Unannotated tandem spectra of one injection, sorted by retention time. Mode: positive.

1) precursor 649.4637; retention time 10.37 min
211.0561 133
339.2897 141
475.3053 192
477.3329 112
535.3276 300
536.3309 224
587.4301 148
589.4460 199
647.4477 999
649.4625 544

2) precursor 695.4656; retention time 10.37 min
575.4999 622
576.5005 263
577.5150 447
578.5153 277
597.4840 999
598.5018 273
599.5034 593
693.5081 300
693.6208 321
695.4742 669

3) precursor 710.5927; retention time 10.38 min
377.3211 379
378.3239 130
433.3066 172
446.3447 78
472.3654 171
473.3650 71
474.3799 335
475.3770 108
708.5800 163
710.5942 999

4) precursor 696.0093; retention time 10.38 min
419.2405 194
575.5024 500
577.5143 400
597.4908 999
598.4849 392
599.4937 381
601.5127 288
621.3660 222
693.5015 193
693.5894 319

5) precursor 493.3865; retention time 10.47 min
223.1271 95
269.1355 365
270.1381 48
293.1481 53
372.0065 61
381.2619 999
382.2596 312
417.4119 58
436.1995 50
493.3869 906

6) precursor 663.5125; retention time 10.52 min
227.0930 98
229.0991 46
495.2710 54
551.3491 61
603.4590 103
604.4681 56
660.5048 177
661.4545 133
661.5109 122
663.5130 999

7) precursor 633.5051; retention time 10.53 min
192.1400 49
221.1466 50
277.1188 51
335.2556 49
337.2648 58
369.2938 49
559.5213 66
630.4756 48
631.4918 218
633.5110 999

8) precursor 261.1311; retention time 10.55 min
184.0991 73
206.1197 62
226.0748 98
228.8905 89
261.1306 999

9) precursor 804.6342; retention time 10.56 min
261.2221 300
437.3374 287
489.3552 668
490.3543 324
491.3717 999
492.3836 258
597.4901 596
598.4922 319
774.5903 380
802.5726 344

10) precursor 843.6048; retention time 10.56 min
200.1059 75
695.5187 91
719.5079 83
761.6061 92
762.6013 122
783.5740 153
784.5852 147
839.6042 129
841.6100 165
843.6058 999

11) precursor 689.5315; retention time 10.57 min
277.2106 33
313.2787 37
351.2513 109
421.6882 36
575.5034 168
576.5033 52
634.5132 45
686.6458 37
687.5207 35
689.5299 999

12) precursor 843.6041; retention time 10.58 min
253.1451 89
437.2786 71
584.4202 84
761.6260 99
783.5900 213
784.5875 102
839.5977 135
840.5888 113
841.6008 198
843.5984 999

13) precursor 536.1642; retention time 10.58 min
239.0962 91
281.0523 283
282.0502 112
299.0625 999
300.0617 185
301.0584 116
326.9647 98
341.0180 85
344.9755 198
415.0417 97

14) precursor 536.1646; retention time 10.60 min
207.0393 187
227.0178 237
281.0532 999
282.2768 185
285.0041 180
299.0628 514
327.9651 248
339.1927 187
341.0213 264
345.9773 332

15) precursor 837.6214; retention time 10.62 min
383.1902 53
565.4233 52
637.4997 67
778.5644 74
781.6253 78
834.5680 49
834.6490 67
835.6147 143
836.0397 91
837.6179 999

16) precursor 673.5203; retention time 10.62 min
177.0869 999
193.1214 699
265.1780 454
313.2711 163
337.2375 762
338.2383 235
425.3233 414
497.3827 274
575.5031 331
576.5009 147

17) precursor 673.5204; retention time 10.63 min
177.0870 421
178.0932 229
193.1185 428
194.1162 187
265.1762 728
337.2343 999
338.2351 303
497.3791 276
547.3956 261
575.4955 258

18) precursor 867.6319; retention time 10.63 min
253.1410 82
261.2292 56
293.2141 74
599.5031 72
863.5954 82
864.5889 178
864.6375 58
864.6877 66
865.5802 178
867.6266 999

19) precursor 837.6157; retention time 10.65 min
541.3832 90
597.4877 90
638.4899 92
696.4308 96
762.6096 103
808.0109 120
834.6501 186
835.6261 259
836.0535 117
837.6221 999

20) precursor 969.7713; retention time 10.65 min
467.3749 88
492.3756 62
493.3829 61
604.5439 80
687.5222 88
759.5981 70
965.6962 173
966.7201 64
967.7601 311
969.7715 999

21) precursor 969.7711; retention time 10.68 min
367.2421 119
493.3869 118
603.5229 78
687.5156 116
803.5125 74
949.7035 86
965.6975 137
966.7180 147
967.7427 366
969.7671 999

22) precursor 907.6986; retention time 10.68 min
259.2069 183
263.2324 145
589.4859 151
592.5008 156
601.5212 190
602.5206 214
631.5143 167
819.6084 387
905.6546 169
907.7052 999

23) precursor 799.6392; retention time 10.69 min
277.2161 114
327.2891 175
506.3536 114
515.3734 116
517.3972 170
709.4884 198
779.6304 123
797.5958 222
797.6273 187
799.6422 999

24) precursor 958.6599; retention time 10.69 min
406.1898 113
531.4181 67
615.5067 60
898.6406 75
899.6565 105
955.6795 73
955.7228 67
956.6638 113
956.7429 71
958.6606 999

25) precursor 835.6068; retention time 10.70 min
261.2187 71
337.2725 73
349.2388 71
519.3594 85
539.3616 84
598.4868 66
599.5111 87
637.4753 75
833.6007 173
835.6027 999

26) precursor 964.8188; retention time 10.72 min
493.3887 999
494.3905 259
547.4253 223
603.5272 443
604.5291 460
605.5452 287
615.5028 261
616.5035 269
961.6637 479
962.6573 245

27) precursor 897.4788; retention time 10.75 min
415.1694 276
563.2280 999
564.2316 334
565.2295 110
603.5392 84
619.2927 752
620.2931 207
675.3538 472
676.3641 245
731.4037 128

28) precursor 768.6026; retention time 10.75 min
267.0861 244
456.3693 208
474.3773 999
475.3852 347
640.4782 598
734.5929 391
735.5973 483
750.5955 910
751.5870 692
768.5972 282

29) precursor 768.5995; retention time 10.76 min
474.3820 999
475.3853 545
640.4807 314
681.5103 280
734.5941 673
735.6019 387
750.5904 605
751.5914 794
766.5806 179
768.5931 188

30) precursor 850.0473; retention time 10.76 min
255.1488 82
271.1597 74
314.0185 75
332.3020 73
355.0614 93
415.0272 85
433.0762 72
808.0055 999
809.0119 122
847.6339 102

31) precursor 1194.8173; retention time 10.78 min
675.3459 358
729.2911 891
731.4212 751
732.4316 319
785.3434 495
786.3472 456
788.4811 400
841.4189 999
842.4162 386
898.4761 431

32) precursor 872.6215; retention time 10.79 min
262.0302 51
313.2681 49
363.1722 44
573.4989 66
577.5170 54
589.4888 66
669.5022 47
869.6194 95
870.6072 176
872.6206 999

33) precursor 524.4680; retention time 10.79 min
191.1460 174
195.1392 999
196.1428 156
247.0259 86
265.1146 82
465.4276 86
490.3675 88
495.8299 85
509.4057 81
522.5920 99

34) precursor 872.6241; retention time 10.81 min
352.1792 39
363.1652 54
577.5367 60
589.4876 67
812.5992 62
813.5885 43
869.6166 142
870.6071 159
870.6876 57
872.6211 999

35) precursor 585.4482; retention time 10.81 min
264.2654 91
345.1472 117
360.1761 101
415.2383 269
471.2981 403
472.3045 272
474.3231 130
527.3682 206
569.5362 96
585.4500 999

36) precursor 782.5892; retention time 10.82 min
184.0728 999
695.5262 397
696.5298 155
708.5502 110
760.6085 266
761.6115 390
762.6283 229
780.5497 83
780.6368 85
782.5958 185

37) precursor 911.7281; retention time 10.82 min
207.1697 72
419.3090 90
613.4819 73
629.4708 74
630.4667 83
820.6125 88
907.7051 185
908.7145 114
909.7137 327
911.7301 999

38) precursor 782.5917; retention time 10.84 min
184.0723 999
185.0741 135
695.5232 738
696.5234 377
697.5369 123
760.6055 302
761.6094 327
762.6098 102
780.5386 98
782.5967 416

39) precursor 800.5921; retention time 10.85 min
313.2732 999
337.2747 536
338.2654 271
516.3802 249
575.4997 684
619.4684 493
713.5363 254
743.4544 414
797.5934 320
798.6254 372

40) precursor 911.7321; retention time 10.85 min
355.0658 110
429.0855 118
491.3642 121
602.5273 127
629.4745 119
820.6040 119
907.7065 358
908.6974 414
909.7083 651
911.7283 999

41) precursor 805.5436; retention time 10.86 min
263.2422 48
491.3743 113
549.3043 134
550.3020 44
613.5403 65
620.4670 73
623.4950 53
747.4944 50
776.6045 138
805.5439 999

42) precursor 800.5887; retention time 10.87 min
313.2764 999
575.5016 928
597.4904 677
619.4493 551
619.4873 560
710.5114 687
713.5181 563
797.5699 680
797.6404 712
798.6090 777

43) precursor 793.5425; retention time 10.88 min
219.1766 180
493.3801 105
495.3985 89
537.2966 143
569.4301 80
617.5082 105
762.6064 81
790.5840 241
791.5708 331
793.5447 999

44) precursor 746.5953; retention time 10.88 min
195.0023 28
433.3106 34
474.3857 54
484.3607 73
505.3244 24
709.3810 999
710.3801 172
734.5978 56
744.5462 22
746.5911 228

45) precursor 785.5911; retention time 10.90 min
184.0736 838
577.5140 126
613.4730 128
695.5189 567
696.5236 356
697.5247 224
750.5793 161
782.6107 236
783.5848 289
785.5856 999

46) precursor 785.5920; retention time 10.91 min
184.0740 449
613.4861 93
695.5247 310
696.5240 337
697.5317 175
750.5815 92
751.5856 74
782.6159 245
783.6036 219
785.5920 999

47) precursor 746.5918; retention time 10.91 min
336.2261 17
433.3105 65
434.3063 14
484.3625 55
498.3823 15
512.3514 22
709.3802 999
710.3856 109
743.5306 18
746.5966 119

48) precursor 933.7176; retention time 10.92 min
845.6349 999
846.6295 515
915.6922 359
930.2297 304
931.1138 280
931.2280 411
931.6178 225
931.7062 380
932.2101 362
933.7188 879

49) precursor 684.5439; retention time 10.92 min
195.0644 288
221.0421 729
239.0567 999
240.0586 458
241.0703 312
295.1199 205
296.1251 205
335.3173 173
403.3242 173
552.3224 238

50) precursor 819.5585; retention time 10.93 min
535.2858 114
643.5380 102
671.5205 88
672.5259 88
758.5931 114
759.5969 161
816.4603 72
816.5880 75
817.5924 95
819.5612 999

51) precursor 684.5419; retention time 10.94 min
180.0425 121
208.1115 133
221.0430 718
223.0622 197
239.0549 999
241.0716 245
241.1936 108
262.2119 163
519.4390 108
682.6160 123

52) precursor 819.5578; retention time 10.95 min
219.2033 75
535.2932 110
539.3113 126
643.5349 75
672.5254 106
758.5889 156
815.6047 81
817.5844 98
817.6656 81
819.5656 999

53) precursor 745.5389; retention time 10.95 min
335.2186 435
433.3060 999
434.3134 273
484.3603 404
485.3663 138
601.5092 180
709.3783 862
728.5303 157
743.5244 222
745.5357 889

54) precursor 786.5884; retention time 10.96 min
184.0757 198
195.0016 42
674.4528 107
695.5277 79
696.5275 62
697.5297 65
783.5704 45
784.4845 47
784.5664 195
786.5876 999

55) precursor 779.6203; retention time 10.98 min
184.0720 370
290.1405 161
498.3778 160
695.5276 281
760.6083 999
761.6116 403
762.6120 163
775.6143 121
776.5970 204
777.6140 153

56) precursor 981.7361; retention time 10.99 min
299.0682 88
355.0714 61
356.0695 70
357.0734 67
359.0267 139
367.2547 54
792.6143 56
978.6755 70
979.7332 163
981.7344 999

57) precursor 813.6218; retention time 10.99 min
319.2202 71
510.3969 75
557.3814 131
597.4817 82
603.5336 94
758.5949 149
809.6337 83
810.5821 118
811.6156 320
813.6255 999

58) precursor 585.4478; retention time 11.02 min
333.2330 42
417.2594 48
473.3122 167
474.3151 58
492.2085 41
529.3787 129
531.3980 59
582.8743 65
583.4449 64
585.4457 999

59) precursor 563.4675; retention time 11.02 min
175.1465 84
209.1172 999
210.1299 78
237.1125 364
238.1173 101
291.1573 73
310.3098 129
331.0133 71
407.3584 80
561.3502 87

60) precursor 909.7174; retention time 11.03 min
277.2097 58
289.1856 61
290.2154 54
313.2789 52
335.2255 52
577.5207 114
905.6460 63
907.6283 85
907.6988 360
909.7130 999

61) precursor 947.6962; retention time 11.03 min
210.1506 86
277.2188 114
843.6107 91
942.7467 90
943.7461 842
944.6573 103
944.7601 899
945.6805 605
945.7617 373
947.6954 999

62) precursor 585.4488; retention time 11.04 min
243.1230 50
260.1287 54
417.2653 63
426.3685 49
473.3166 173
474.3188 86
529.3736 118
530.3877 77
530.5104 54
585.4462 999

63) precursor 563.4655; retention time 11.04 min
181.0570 140
209.1159 999
210.1199 209
219.0961 189
237.1134 629
249.1879 186
543.4316 153
561.3296 315
561.5109 222
563.4621 161

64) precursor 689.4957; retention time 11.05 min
197.0825 47
241.0700 96
575.5005 62
577.3690 289
578.3737 44
579.3797 128
685.4168 71
686.4326 59
686.5488 48
689.4962 999

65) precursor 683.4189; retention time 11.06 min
221.0446 35
239.0548 158
296.1198 30
384.3193 24
439.2065 35
551.3130 28
552.3289 27
607.3947 56
613.4946 40
683.4197 999

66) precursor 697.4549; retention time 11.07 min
297.2908 82
320.2152 68
415.2227 74
575.5024 160
576.5070 88
578.5396 85
597.4835 204
639.4944 999
640.4919 470
683.4103 92

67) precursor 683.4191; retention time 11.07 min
221.0442 56
239.0509 119
295.1163 37
606.3938 35
607.3779 43
613.4904 32
614.4833 31
663.4445 60
681.4676 28
683.4230 999

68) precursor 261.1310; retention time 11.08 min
184.1004 122
198.1253 97
203.8686 183
210.8817 174
212.8803 69
245.1536 168
256.8964 119
259.1908 107
259.2160 58
261.1310 999

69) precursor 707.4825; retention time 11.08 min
236.1483 207
446.3470 281
470.3553 98
472.3536 136
474.3787 328
639.4977 999
640.4985 524
645.5045 151
705.5336 245
707.4836 96

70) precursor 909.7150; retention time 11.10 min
261.2260 66
305.9778 62
390.1709 58
592.5042 76
613.4843 92
631.4829 56
646.4700 62
907.6196 142
907.7019 244
909.7078 999

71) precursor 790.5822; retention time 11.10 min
295.2219 114
575.3860 99
678.4692 120
758.5889 77
775.4456 113
786.5549 76
787.0435 104
787.1143 82
787.5662 96
790.5790 999

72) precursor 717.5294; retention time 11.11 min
164.0621 55
187.0901 147
204.1802 59
339.2852 57
641.4852 57
642.4725 77
661.5190 62
685.5016 319
686.5007 140
717.5276 999

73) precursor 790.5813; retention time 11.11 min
207.1037 92
475.3557 78
662.4850 81
703.5162 91
769.5302 81
776.6116 104
787.5615 110
787.5981 152
788.6024 144
790.5862 999

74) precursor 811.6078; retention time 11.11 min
203.1836 181
591.5070 105
599.5069 161
611.4648 134
640.4995 112
776.6206 207
808.6317 131
809.5968 666
809.7326 154
811.6008 999

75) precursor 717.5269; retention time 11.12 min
255.1602 71
462.2025 86
597.4471 183
598.4479 164
639.4654 73
641.4694 200
659.5293 90
685.5067 175
687.7708 73
717.5280 999

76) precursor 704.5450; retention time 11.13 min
276.1587 114
286.1477 231
305.1587 121
322.1660 240
350.1604 140
434.2903 263
462.2794 208
639.4940 999
640.5045 202
701.5260 120

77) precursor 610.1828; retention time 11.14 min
221.0857 158
239.0954 400
281.0491 169
285.0083 403
299.0634 429
355.0694 999
356.0698 289
357.0661 197
400.9845 146
418.9930 207

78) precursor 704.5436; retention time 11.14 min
286.1438 314
287.1488 300
304.1549 433
322.1637 746
332.1476 200
350.1614 391
434.2881 411
435.2933 227
462.2812 295
639.4929 999

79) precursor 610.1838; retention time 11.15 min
239.0938 302
266.9995 124
281.0495 139
285.0104 377
299.0602 467
355.0694 999
356.0707 417
357.0690 198
400.9829 225
418.9942 223

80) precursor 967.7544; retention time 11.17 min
493.3917 173
494.3960 102
604.5375 130
685.5031 133
837.5871 163
909.7173 165
963.7072 107
964.6881 106
965.7094 250
967.7563 999

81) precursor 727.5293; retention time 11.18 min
319.2247 154
431.2909 274
433.3058 334
573.4874 78
599.4985 118
614.4803 83
643.4978 79
724.5630 220
725.4788 82
727.5292 999

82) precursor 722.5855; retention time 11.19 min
249.1642 838
250.1838 622
375.3178 766
376.3110 939
377.3159 813
460.3564 891
461.3599 838
484.3653 999
602.5172 891
720.5725 700

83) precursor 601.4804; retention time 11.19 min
221.1216 21
279.1232 20
311.2994 18
313.2175 16
368.3281 15
397.4185 20
558.4470 17
599.3235 14
599.5353 29
601.4797 999

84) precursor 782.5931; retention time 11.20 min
184.0728 450
487.3333 66
695.5209 999
696.5299 332
697.5204 129
708.5587 77
750.5926 83
760.6129 150
761.6159 225
762.6213 152

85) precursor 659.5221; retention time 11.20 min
233.1761 196
315.2275 216
319.2223 275
342.3195 181
403.2415 216
439.2116 185
555.9050 234
600.0620 183
657.6038 198
659.5136 999

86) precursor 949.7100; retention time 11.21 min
667.4583 154
758.6050 154
759.6240 133
914.7086 130
945.6961 230
945.7673 259
946.6929 421
946.7607 183
947.6954 773
949.7092 999

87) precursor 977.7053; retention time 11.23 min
239.0947 246
299.0609 362
355.0696 159
359.0326 254
415.0327 161
429.0902 312
973.7166 179
974.7451 146
975.7111 337
977.7128 999

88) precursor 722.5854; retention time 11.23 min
315.1892 181
375.3075 206
376.3147 184
377.3231 236
378.3332 204
460.3628 235
474.3766 226
719.4490 282
720.5714 194
722.5903 999

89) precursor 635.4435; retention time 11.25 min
184.0879 43
243.1325 131
335.3201 49
357.1613 42
396.9853 50
565.3544 60
578.3712 50
620.4165 70
632.6088 76
635.4457 999

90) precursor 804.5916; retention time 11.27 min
619.4695 501
621.4819 349
623.5024 496
624.5060 390
717.5454 265
747.4781 279
786.8956 275
801.6199 507
802.6132 435
804.5994 999

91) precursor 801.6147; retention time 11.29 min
599.5035 323
619.4738 462
620.4988 273
711.5037 256
713.5298 542
714.5463 312
743.4759 287
798.6865 239
799.6121 662
801.6190 999

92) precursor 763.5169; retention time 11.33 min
236.1548 88
480.3694 153
498.3767 512
499.3829 161
500.3913 75
551.3272 73
607.3840 68
672.5283 75
760.6094 999
761.6144 723

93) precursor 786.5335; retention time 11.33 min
184.0719 276
185.0800 109
495.2632 491
496.2721 109
551.3286 970
552.3297 331
607.3921 999
608.3892 456
609.3968 147
663.4540 385

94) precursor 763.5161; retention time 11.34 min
236.1510 101
480.3674 116
498.3776 706
499.3813 227
551.3220 52
607.3959 61
664.3226 56
672.5215 53
760.6066 999
761.6119 764

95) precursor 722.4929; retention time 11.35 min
495.2632 649
496.2701 188
551.3285 999
552.3315 331
553.3346 81
607.3898 826
608.3945 278
663.4524 216
664.4535 83
685.4343 646

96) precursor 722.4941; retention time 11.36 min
439.2010 134
495.2655 644
496.2708 182
551.3277 999
552.3339 322
607.3892 730
608.3920 338
663.4548 243
664.4539 81
685.4368 605

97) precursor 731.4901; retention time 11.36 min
470.3598 225
474.3779 631
495.2794 157
498.3722 317
551.3269 344
607.3931 241
664.4670 173
686.4355 869
687.4456 999
688.4512 351

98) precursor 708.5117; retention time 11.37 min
446.3509 131
474.3748 143
475.3810 221
495.2622 675
551.3308 845
552.3333 478
607.3919 999
608.3981 335
663.4514 266
664.4655 170

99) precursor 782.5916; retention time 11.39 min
184.0736 413
551.3256 330
607.3870 323
608.3898 115
695.5217 999
696.5281 377
760.6072 205
761.6124 432
762.6089 168
782.5864 300

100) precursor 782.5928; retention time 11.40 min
184.0720 747
695.5255 999
696.5341 457
697.5291 244
708.5480 289
750.5822 189
760.6091 262
761.6061 566
762.6098 359
782.5969 418

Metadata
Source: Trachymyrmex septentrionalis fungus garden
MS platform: maXis
Extract: dichloromethane/methanol
Method: C18 reversed phase, ESI, maXis Q-TOF
Material: fungus garden
Study: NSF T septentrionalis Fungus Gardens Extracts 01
